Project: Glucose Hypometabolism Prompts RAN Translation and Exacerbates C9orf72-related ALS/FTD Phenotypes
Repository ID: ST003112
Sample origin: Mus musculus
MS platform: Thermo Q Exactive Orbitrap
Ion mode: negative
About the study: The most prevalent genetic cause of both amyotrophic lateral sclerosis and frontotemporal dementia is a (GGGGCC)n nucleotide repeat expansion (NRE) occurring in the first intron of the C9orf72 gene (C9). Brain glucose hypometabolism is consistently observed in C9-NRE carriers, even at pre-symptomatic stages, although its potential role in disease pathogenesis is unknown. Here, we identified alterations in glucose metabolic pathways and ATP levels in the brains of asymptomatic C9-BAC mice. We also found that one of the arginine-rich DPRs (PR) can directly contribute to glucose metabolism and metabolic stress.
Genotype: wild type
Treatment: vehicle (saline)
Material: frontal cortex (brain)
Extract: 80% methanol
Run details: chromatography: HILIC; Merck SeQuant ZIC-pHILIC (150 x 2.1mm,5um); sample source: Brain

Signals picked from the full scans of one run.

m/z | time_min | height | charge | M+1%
96.960 | 14.27 | 5.9e5 | - | -
442.017 | 14.31 | 1.7e6 | - | -
166.975 | 14.31 | 6.1e5 | - | -
88.988 | 14.33 | 4.5e5 | - | -
604.069 | 14.35 | 4.3e5 | 1 | 18
401.050 | 14.38 | 1.7e6 | 1 | 11
264.942 | 14.40 | 4.5e5 | 1 | 3
336.016 | 14.42 | 8.0e5 | 1 | 8
194.927 | 14.44 | 4.5e6 | - | -
174.937 | 14.44 | 1.1e6 | - | -
252.915 | 14.44 | 9.5e5 | - | -
96.960 | 14.46 | 5.6e6 | - | -
270.925 | 14.46 | 2.0e6 | - | -
348.902 | 14.51 | 7.1e5 | 1 | 14
89.024 | 14.59 | 4.7e6 | - | -
155.002 | 14.66 | 1.5e6 | - | -
138.971 | 14.68 | 7.2e6 | 1 | 2
87.009 | 14.81 | 4.7e5 | - | -
89.024 | 14.88 | 5.6e6 | - | -
145.098 | 14.88 | 1.4e6 | 1 | 6
191.019 | 14.90 | 5.8e7 | 1 | 7
173.009 | 14.90 | 1.0e7 | 1 | 7
129.019 | 14.90 | 3.4e6 | 1 | 6
128.035 | 14.92 | 4.8e6 | - | -
111.009 | 14.92 | 2.3e6 | 1 | 6
87.009 | 14.99 | 4.7e5 | - | -
294.993 | 15.01 | 1.0e6 | 1 | 7
155.002 | 15.03 | 1.5e6 | - | -
155.002 | 15.09 | 1.5e6 | - | -
205.035 | 15.09 | 1.2e6 | 1 | 8
372.970 | 15.09 | 1.1e6 | 1 | 13
177.040 | 15.12 | 1.8e6 | - | -
101.024 | 15.12 | 7.9e5 | - | -
88.004 | 15.12 | 5.3e5 | - | -
422.087 | 15.14 | 4.2e5 | 1 | 18
230.529 | 15.20 | 1.5e6 | 2 | 17
462.066 | 15.20 | 1.3e6 | 1 | 15
101.024 | 15.20 | 7.6e5 | - | -
89.024 | 15.24 | 5.2e6 | - | -
155.002 | 15.24 | 1.5e6 | - | -
